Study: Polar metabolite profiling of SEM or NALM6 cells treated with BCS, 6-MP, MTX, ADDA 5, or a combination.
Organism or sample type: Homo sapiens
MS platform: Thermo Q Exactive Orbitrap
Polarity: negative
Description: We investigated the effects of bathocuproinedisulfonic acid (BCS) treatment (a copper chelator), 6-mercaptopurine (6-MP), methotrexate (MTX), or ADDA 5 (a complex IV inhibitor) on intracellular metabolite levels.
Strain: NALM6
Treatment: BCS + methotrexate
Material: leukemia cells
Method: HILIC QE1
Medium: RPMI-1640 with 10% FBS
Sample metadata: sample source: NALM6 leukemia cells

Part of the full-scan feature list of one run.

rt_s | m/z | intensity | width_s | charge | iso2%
179 | 277.962 | 1.9e6 | 4 | - | -
179 | 95.014 | 1.7e6 | 5 | - | -
179 | 442.933 | 1.6e6 | 4 | - | -
179 | 430.929 | 1.5e6 | 6 | 1 | -
179 | 96.960 | 1.4e6 | 5 | - | -
179 | 353.050 | 1.4e6 | 4 | - | -
179 | 233.972 | 1.2e6 | 4 | - | -
179 | 416.948 | 1.1e6 | 3 | - | -
179 | 255.063 | 1.1e6 | 6 | - | -
179 | 237.052 | 1.1e6 | 4 | - | -
179 | 198.986 | 1.0e6 | 11 | - | -
179 | 201.982 | 9.2e5 | 6 | - | -
179 | 217.977 | 8.6e5 | 5 | - | -
179 | 185.987 | 8.1e5 | 18 | - | -
179 | 133.041 | 7.2e5 | 5 | - | -
179 | 436.046 | 7.2e5 | 11 | - | -
179 | 287.998 | 6.8e5 | 9 | - | -
179 | 448.920 | 6.6e5 | 4 | - | -
179 | 293.953 | 5.1e5 | 3 | - | -
179 | 135.971 | 5.0e5 | 10 | - | -
179 | 414.920 | 4.7e5 | 4 | - | -
179 | 181.026 | 4.6e5 | 56 | - | -
179 | 231.975 | 4.6e5 | 6 | - | -
179 | 232.964 | 4.5e5 | 4 | - | -
179 | 139.994 | 4.2e5 | 6 | - | -
179 | 244.946 | 4.1e5 | 6 | - | -
179 | 308.960 | 4.1e5 | 12 | - | -
179 | 175.051 | 3.9e5 | 8 | - | -
179 | 256.237 | 3.9e5 | 4 | - | -
179 | 307.113 | 3.7e5 | 4 | - | -
179 | 334.998 | 3.5e5 | 5 | - | -
181 | 233.982 | 5.4e6 | 4 | - | -
181 | 822.911 | 5.1e6 | 6 | - | -
181 | 291.957 | 4.8e6 | 12 | - | -
181 | 294.961 | 4.1e6 | 7 | 1 | -
181 | 242.982 | 3.1e6 | 4 | 1 | -
181 | 641.945 | 2.9e6 | 4 | - | -
181 | 492.934 | 2.8e6 | 4 | - | -
181 | 261.959 | 2.5e6 | 13 | - | -
181 | 426.914 | 1.9e6 | 8 | - | -
181 | 380.057 | 1.4e6 | 6 | - | -
181 | 283.265 | 1.3e6 | 5 | - | -
181 | 302.967 | 1.2e6 | 6 | - | -
181 | 340.014 | 1.2e6 | 5 | - | -
181 | 228.979 | 1.2e6 | 4 | - | -
181 | 78.986 | 8.9e5 | 8 | - | -
181 | 333.043 | 7.0e5 | 10 | - | -
181 | 426.899 | 7.0e5 | 10 | - | -
181 | 293.177 | 7.0e5 | 8 | - | -
181 | 468.018 | 6.6e5 | 3 | - | -
181 | 291.009 | 6.2e5 | 11 | - | -
181 | 230.995 | 5.5e5 | 3 | - | -
181 | 335.947 | 5.3e5 | 3 | - | -
181 | 244.008 | 4.6e5 | 3 | - | -
181 | 114.020 | 4.1e5 | 10 | - | -
181 | 340.963 | 3.4e5 | 6 | - | -
184 | 382.974 | 1.0e6 | 6 | - | -
184 | 395.008 | 7.3e5 | 9 | - | -
184 | 367.981 | 6.9e5 | 8 | - | -
184 | 368.975 | 6.3e5 | 9 | - | -
184 | 231.051 | 4.7e5 | 6 | - | -
184 | 229.959 | 6.3e6 | 3 | - | -
184 | 257.971 | 3.8e6 | 6 | - | -
184 | 258.004 | 1.2e6 | 3 | - | -
184 | 258.096 | 5.6e5 | 5 | - | -
184 | 367.006 | 4.7e5 | 6 | - | -
187 | 626.953 | 1.3e6 | 3 | - | -
187 | 643.941 | 1.3e6 | 4 | - | -
187 | 460.961 | 1.1e6 | 3 | - | -
187 | 395.995 | 7.2e5 | 7 | - | -
187 | 307.010 | 5.8e5 | 6 | - | -
187 | 323.982 | 3.6e5 | 10 | - | -
190 | 289.954 | 4.8e6 | 3 | - | -
190 | 235.978 | 1.2e6 | 5 | - | -
191 | 321.985 | 6.6e6 | 3 | - | -
191 | 382.948 | 6.6e6 | 3 | 1 | 12
191 | 378.988 | 5.8e6 | 3 | 1 | -
191 | 277.996 | 4.9e6 | 4 | - | -
191 | 94.981 | 4.3e6 | 6 | - | -
191 | 257.964 | 3.9e6 | 4 | - | -
191 | 301.012 | 3.9e6 | 4 | 1 | -
191 | 304.979 | 3.8e6 | 3 | - | -
191 | 291.957 | 3.7e6 | 5 | - | -
191 | 275.973 | 2.6e6 | 3 | - | -
191 | 153.991 | 2.1e6 | 8 | - | -
191 | 416.948 | 2.1e6 | 4 | - | -
191 | 256.975 | 1.8e6 | 4 | - | -
191 | 234.970 | 1.8e6 | 4 | - | -
191 | 225.997 | 1.7e6 | 4 | - | -
191 | 290.980 | 1.7e6 | 5 | - | -
191 | 277.962 | 1.6e6 | 6 | - | -
191 | 258.092 | 1.5e6 | 3 | - | -
191 | 233.977 | 1.3e6 | 5 | - | -
191 | 255.063 | 9.9e5 | 4 | - | -
191 | 200.998 | 9.6e5 | 6 | - | -
191 | 383.966 | 9.3e5 | 5 | - | -
191 | 394.754 | 7.1e5 | 4 | - | -
195 | 492.933 | 2.4e6 | 6 | - | -
195 | 626.953 | 2.3e6 | 6 | - | -
195 | 395.015 | 9.8e5 | 11 | - | -
195 | 426.908 | 8.5e5 | 6 | - | -
195 | 430.929 | 6.7e5 | 6 | - | -
195 | 576.769 | 5.7e5 | 5 | 2 | -
195 | 436.046 | 5.1e5 | 6 | - | -
195 | 476.956 | 4.8e5 | 6 | - | -
195 | 291.949 | 3.9e5 | 6 | - | -
195 | 150.986 | 7.1e6 | 13 | - | -
195 | 289.954 | 4.4e6 | 8 | - | -
195 | 257.960 | 2.9e6 | 4 | - | -
195 | 258.094 | 2.5e6 | 10 | - | -
195 | 258.008 | 1.5e6 | 3 | - | -
195 | 228.008 | 7.2e5 | 9 | - | -
197 | 335.017 | 3.9e6 | 6 | - | -
197 | 164.989 | 3.5e6 | 16 | - | -
197 | 156.959 | 3.1e6 | 8 | - | -
197 | 134.007 | 2.9e6 | 8 | - | -
197 | 120.999 | 2.6e6 | 10 | - | -
197 | 351.011 | 2.0e6 | 4 | - | -
197 | 257.869 | 1.8e6 | 5 | - | -
197 | 274.001 | 1.7e6 | 4 | - | -
197 | 367.006 | 1.6e6 | 4 | - | -
197 | 302.967 | 1.5e6 | 4 | - | -
197 | 258.020 | 1.0e6 | 3 | - | -
197 | 321.002 | 9.3e5 | 3 | - | -
197 | 230.004 | 8.8e5 | 5 | - | -
198 | 364.991 | 1.5e6 | 5 | - | -
198 | 426.914 | 7.0e5 | 6 | - | -
198 | 345.002 | 5.4e5 | 6 | - | -
198 | 673.917 | 4.5e5 | 6 | - | -
198 | 593.960 | 4.4e5 | 6 | - | -
198 | 201.002 | 6.6e6 | 8 | - | -
198 | 201.992 | 6.4e6 | 10 | - | -
198 | 135.986 | 6.2e6 | 11 | - | -
198 | 155.976 | 6.0e6 | 14 | - | -
198 | 277.975 | 5.8e6 | 5 | - | -
198 | 151.981 | 5.6e6 | 10 | - | -
198 | 212.984 | 5.5e6 | 8 | - | -
198 | 175.010 | 5.5e6 | 8 | - | -
198 | 215.995 | 4.8e6 | 10 | - | -
198 | 162.002 | 4.6e6 | 8 | - | -
198 | 171.015 | 4.6e6 | 10 | - | -
198 | 189.992 | 4.6e6 | 8 | - | -
198 | 228.979 | 4.3e6 | 8 | - | -
198 | 167.005 | 4.3e6 | 8 | - | -
198 | 214.987 | 3.1e6 | 10 | - | -
198 | 123.986 | 3.1e6 | 8 | - | -
198 | 188.984 | 3.0e6 | 10 | - | -
198 | 126.986 | 2.8e6 | 16 | - | -
198 | 235.978 | 2.7e6 | 5 | - | -
198 | 202.987 | 2.4e6 | 8 | - | -
198 | 139.985 | 2.1e6 | 10 | - | -
198 | 307.000 | 2.1e6 | 3 | - | -
198 | 258.996 | 1.7e6 | 5 | - | -
198 | 220.974 | 1.7e6 | 5 | - | -
198 | 395.008 | 1.7e6 | 5 | - | -
198 | 168.046 | 1.6e6 | 8 | - | -
198 | 144.959 | 1.6e6 | 8 | - | -
198 | 226.010 | 1.5e6 | 5 | - | -
198 | 246.970 | 1.0e6 | 3 | - | -
198 | 333.043 | 9.7e5 | 3 | - | -
198 | 244.008 | 9.1e5 | 3 | - | -
198 | 237.977 | 8.9e5 | 5 | - | -
198 | 259.923 | 6.6e5 | 6 | - | -
198 | 321.965 | 5.9e5 | 3 | - | -
198 | 288.976 | 5.9e5 | 3 | - | -
198 | 372.958 | 5.8e5 | 6 | - | -
198 | 303.007 | 5.7e5 | 3 | - | -
198 | 322.990 | 5.0e5 | 5 | - | -
200 | 185.969 | 6.5e6 | 10 | - | -
200 | 277.996 | 6.0e6 | 5 | 1 | -
200 | 87.885 | 5.9e6 | 6 | - | -
200 | 154.981 | 5.6e6 | 11 | - | -
200 | 395.000 | 4.9e6 | 5 | - | -
200 | 87.884 | 4.8e6 | 6 | - | -
200 | 228.997 | 4.2e6 | 5 | - | -
200 | 229.977 | 4.1e6 | 5 | - | -
200 | 98.743 | 3.8e6 | 8 | - | -
200 | 177.979 | 3.4e6 | 10 | - | -
200 | 257.960 | 3.3e6 | 4 | - | -
200 | 394.923 | 3.3e6 | 4 | - | -
200 | 411.964 | 3.0e6 | 10 | - | -
200 | 416.947 | 2.6e6 | 7 | - | -
200 | 256.975 | 2.5e6 | 8 | - | -
200 | 91.727 | 2.1e6 | 6 | - | -
200 | 310.978 | 2.0e6 | 5 | - | -
200 | 230.995 | 1.9e6 | 8 | - | -
200 | 241.974 | 1.9e6 | 7 | - | -
200 | 122.025 | 1.7e6 | 10 | - | -
200 | 412.956 | 1.6e6 | 10 | - | -
200 | 394.759 | 1.5e6 | 6 | - | -
200 | 490.399 | 1.3e6 | 3 | - | -
200 | 242.005 | 9.5e5 | 11 | - | -
202 | 154.015 | 1.6e6 | 14 | - | -
208 | 395.008 | 1.7e6 | 7 | - | -
208 | 394.752 | 9.5e5 | 5 | - | -
208 | 319.970 | 7.0e6 | 11 | - | -
208 | 275.973 | 5.7e6 | 13 | - | -
208 | 277.975 | 5.6e6 | 9 | - | -
208 | 308.991 | 5.6e6 | 13 | - | -
208 | 232.993 | 3.5e6 | 8 | - | -
208 | 234.970 | 3.4e6 | 8 | - | -
208 | 236.969 | 2.9e6 | 17 | - | -
210 | 162.002 | 5.8e6 | 6 | - | -
210 | 225.997 | 4.9e6 | 7 | - | -
210 | 277.944 | 3.7e6 | 10 | - | -
210 | 795.938 | 2.6e6 | 6 | - | -
210 | 247.978 | 2.5e6 | 6 | - | -
210 | 123.986 | 2.4e6 | 6 | - | -
210 | 243.990 | 2.2e6 | 6 | - | -
210 | 322.980 | 1.7e6 | 10 | - | -
211 | 822.912 | 6.3e6 | 6 | - | -
211 | 228.997 | 5.8e6 | 11 | - | -
211 | 170.958 | 5.5e6 | 6 | - | -
211 | 398.956 | 4.0e6 | 8 | - | -
211 | 212.018 | 2.7e6 | 6 | - | -
211 | 101.024 | 2.6e6 | 13 | - | -
211 | 263.972 | 1.9e6 | 13 | - | -
211 | 178.987 | 1.7e6 | 6 | - | -
212 | 366.970 | 2.1e6 | 15 | - | -
212 | 520.964 | 1.9e6 | 11 | - | -
213 | 151.981 | 6.7e6 | 6 | - | -
213 | 135.986 | 6.7e6 | 14 | - | -
213 | 212.984 | 6.6e6 | 6 | - | -
213 | 154.985 | 5.8e6 | 6 | - | -
213 | 175.010 | 5.5e6 | 8 | - | -
213 | 812.920 | 5.3e6 | 6 | - | -
213 | 189.992 | 5.0e6 | 13 | - | -
213 | 207.983 | 4.5e6 | 6 | - | -
213 | 260.969 | 4.4e6 | 8 | - | -
213 | 214.987 | 4.2e6 | 6 | - | -
213 | 126.986 | 3.8e6 | 6 | - | -
213 | 98.743 | 3.5e6 | 6 | - | -
213 | 256.974 | 3.2e6 | 11 | - | -
213 | 208.974 | 2.9e6 | 6 | - | -
213 | 492.933 | 2.7e6 | 4 | - | -
213 | 241.974 | 2.5e6 | 5 | - | -
213 | 257.956 | 2.4e6 | 8 | - | -
213 | 150.986 | 2.3e6 | 6 | - | -
213 | 258.012 | 2.2e6 | 6 | - | -
213 | 460.961 | 1.4e6 | 11 | - | -
214 | 261.668 | 1.8e6 | 8 | - | -
214 | 307.004 | 4.8e6 | 11 | - | -
214 | 91.727 | 2.9e6 | 19 | - | -
214 | 230.995 | 2.0e6 | 10 | - | -
214 | 395.174 | 1.9e6 | 7 | - | -
214 | 364.992 | 1.9e6 | 5 | - | -
216 | 307.000 | 2.3e6 | 8 | - | -
216 | 105.020 | 2.4e6 | 6 | - | -
218 | 258.999 | 3.0e6 | 10 | - | -
221 | 286.972 | 7.6e5 | 6 | - | -
222 | 302.015 | 1.2e6 | 5 | - | -
224 | 228.951 | 4.4e6 | 10 | - | -
224 | 98.991 | 1.7e6 | 8 | - | -
225 | 228.997 | 6.6e6 | 8 | - | -
225 | 142.963 | 6.5e6 | 8 | - | -
225 | 258.004 | 6.2e6 | 8 | - | -
225 | 154.985 | 5.1e6 | 10 | - | -
225 | 257.956 | 4.1e6 | 5 | - | -
225 | 154.997 | 4.0e6 | 8 | - | -
225 | 262.989 | 3.3e6 | 8 | - | -
225 | 170.010 | 2.7e6 | 6 | - | -
225 | 226.010 | 2.7e6 | 22 | - | -
225 | 305.979 | 2.1e6 | 5 | - | -
225 | 243.990 | 2.0e6 | 5 | - | -
225 | 394.916 | 2.0e6 | 11 | - | -
225 | 244.008 | 1.0e6 | 14 | - | -
227 | 138.002 | 6.5e6 | 8 | - | -
227 | 181.992 | 6.2e6 | 10 | - | -
227 | 228.979 | 5.9e6 | 8 | - | -
227 | 257.960 | 5.2e6 | 4 | - | -
227 | 185.969 | 5.1e6 | 11 | - | -
227 | 134.007 | 4.6e6 | 10 | - | -
227 | 214.987 | 4.2e6 | 6 | - | -
227 | 123.986 | 4.1e6 | 6 | - | -
227 | 174.002 | 3.7e6 | 6 | - | -
227 | 234.970 | 3.6e6 | 5 | - | -
227 | 188.984 | 3.5e6 | 6 | - | -
227 | 256.975 | 3.0e6 | 5 | - | -
227 | 212.018 | 3.0e6 | 6 | - | -
227 | 120.999 | 2.9e6 | 8 | - | -
227 | 335.017 | 2.5e6 | 19 | - | -
227 | 247.978 | 2.1e6 | 7 | - | -
227 | 220.974 | 2.1e6 | 6 | - | -
227 | 237.977 | 1.8e6 | 11 | - | -
227 | 218.974 | 1.4e6 | 6 | - | -
228 | 277.944 | 2.5e6 | 3 | - | -
228 | 642.948 | 1.4e6 | 5 | - | -
229 | 625.950 | 6.5e6 | 5 | - | -
229 | 263.972 | 2.7e6 | 7 | - | -
229 | 128.035 | 2.6e6 | 19 | - | -
230 | 492.933 | 9.8e5 | 8 | - | -
230 | 627.947 | 6.7e5 | 9 | - | -
231 | 261.668 | 2.3e6 | 10 | - | -
231 | 261.661 | 1.8e6 | 10 | - | -
232 | 258.095 | 2.3e6 | 10 | - | -
232 | 258.008 | 1.8e6 | 13 | - | -
232 | 257.951 | 1.1e6 | 14 | - | -
233 | 134.047 | 1.4e6 | 8 | - | -
235 | 426.954 | 1.2e6 | 6 | - | -
237 | 310.977 | 1.7e6 | 12 | - | -
237 | 366.971 | 9.4e5 | 5 | - | -
240 | 278.984 | 6.1e6 | 7 | - | -
240 | 307.004 | 4.8e6 | 7 | - | -
240 | 232.993 | 4.0e6 | 11 | - | -
240 | 201.021 | 3.7e6 | 6 | - | -
240 | 352.981 | 2.4e6 | 3 | - | -
240 | 307.000 | 2.2e6 | 6 | - | -
240 | 202.987 | 2.0e6 | 6 | - | -
240 | 292.965 | 1.2e6 | 4 | - | -
241 | 395.023 | 1.4e6 | 5 | - | -
241 | 151.981 | 6.9e6 | 21 | - | -
241 | 171.015 | 6.2e6 | 6 | - | -
241 | 155.976 | 6.0e6 | 13 | - | -
241 | 175.010 | 5.8e6 | 6 | - | -
241 | 212.984 | 5.8e6 | 6 | - | -
241 | 189.992 | 5.6e6 | 6 | - | -
241 | 153.992 | 5.2e6 | 11 | - | -
241 | 206.990 | 4.4e6 | 6 | - | -
241 | 257.956 | 4.3e6 | 6 | - | -
241 | 98.743 | 4.1e6 | 10 | - | -
241 | 174.002 | 4.0e6 | 8 | - | -
241 | 177.979 | 3.6e6 | 6 | - | -
241 | 277.990 | 3.5e6 | 10 | - | -
241 | 226.010 | 3.5e6 | 5 | - | -
241 | 257.872 | 3.4e6 | 14 | - | -
241 | 123.986 | 2.4e6 | 5 | - | -
241 | 212.018 | 2.1e6 | 6 | - | -
241 | 164.018 | 1.6e6 | 6 | - | -
241 | 273.969 | 1.4e6 | 10 | - | -
241 | 262.979 | 1.1e6 | 7 | - | -
242 | 642.948 | 1.5e6 | 5 | - | -
243 | 261.996 | 6.0e6 | 8 | - | -
243 | 87.997 | 5.0e6 | 5 | - | -
243 | 398.956 | 4.9e6 | 19 | - | -
243 | 229.959 | 4.5e6 | 6 | - | -
243 | 258.095 | 4.1e6 | 6 | - | -
243 | 82.996 | 4.0e6 | 6 | - | -
243 | 87.996 | 3.8e6 | 6 | - | -
243 | 205.974 | 3.6e6 | 11 | - | -
243 | 235.978 | 3.3e6 | 10 | - | -
243 | 259.970 | 3.1e6 | 8 | - | -
243 | 310.977 | 1.9e6 | 8 | - | -
244 | 286.972 | 7.1e5 | 8 | - | -
244 | 258.630 | 5.0e5 | 8 | - | -
246 | 260.969 | 4.2e6 | 5 | - | -
246 | 226.009 | 3.9e6 | 4 | - | -
246 | 234.970 | 3.7e6 | 11 | - | -
246 | 256.974 | 3.1e6 | 11 | - | -
246 | 237.977 | 2.4e6 | 12 | - | -
246 | 229.016 | 2.2e6 | 5 | - | -
246 | 259.963 | 2.1e6 | 11 | - | -
247 | 277.944 | 2.9e6 | 6 | - | -
247 | 306.971 | 2.6e6 | 16 | - | -
247 | 394.924 | 2.4e6 | 11 | - | -
251 | 262.989 | 5.1e6 | 6 | - | -
251 | 185.969 | 5.1e6 | 8 | - | -
251 | 87.997 | 4.8e6 | 11 | - | -
251 | 236.969 | 3.7e6 | 10 | - | -
251 | 228.008 | 3.5e6 | 5 | - | -
251 | 134.007 | 3.3e6 | 24 | - | -
251 | 138.992 | 2.9e6 | 10 | - | -
251 | 305.980 | 1.5e6 | 3 | - | -
252 | 201.992 | 6.9e6 | 10 | - | -
252 | 261.975 | 6.1e6 | 19 | - | -
252 | 188.984 | 4.0e6 | 10 | - | -
252 | 139.985 | 4.0e6 | 6 | - | -
252 | 174.002 | 3.7e6 | 8 | - | -
252 | 91.728 | 2.9e6 | 16 | - | -
252 | 226.010 | 2.7e6 | 5 | - | -
252 | 229.016 | 2.3e6 | 5 | - | -
252 | 230.995 | 1.7e6 | 6 | - | -
252 | 302.015 | 1.5e6 | 8 | - | -
252 | 263.972 | 1.3e6 | 3 | - | -
254 | 215.995 | 6.2e6 | 10 | - | -
254 | 395.000 | 6.2e6 | 6 | - | -
254 | 197.481 | 3.5e6 | 16 | - | -
254 | 154.996 | 3.2e6 | 6 | - | -
254 | 233.977 | 3.0e6 | 22 | - | -
254 | 200.013 | 2.9e6 | 8 | - | -
254 | 241.975 | 2.5e6 | 5 | - | -
254 | 243.985 | 2.3e6 | 8 | - | -
254 | 259.963 | 2.1e6 | 5 | - | -
254 | 274.001 | 1.6e6 | 6 | - | -
254 | 275.014 | 1.3e6 | 6 | - | -
255 | 394.923 | 2.8e6 | 8 | - | -
255 | 394.754 | 1.5e6 | 6 | - | -
255 | 278.999 | 5.6e5 | 6 | - | -
256 | 129.019 | 3.2e6 | 16 | - | -
256 | 139.023 | 2.9e6 | 13 | - | -
256 | 220.974 | 2.0e6 | 10 | - | -
256 | 262.979 | 1.6e6 | 5 | - | -
257 | 394.931 | 7.1e6 | 3 | - | -
257 | 228.997 | 5.9e6 | 3 | - | -
257 | 277.990 | 4.6e6 | 6 | - | -
257 | 197.977 | 4.0e6 | 10 | - | -
257 | 243.990 | 2.5e6 | 10 | - | -
257 | 257.942 | 2.1e6 | 6 | - | -
257 | 394.909 | 1.9e6 | 8 | - | -
257 | 366.971 | 1.5e6 | 5 | - | -
257 | 105.020 | 1.3e6 | 8 | - | -
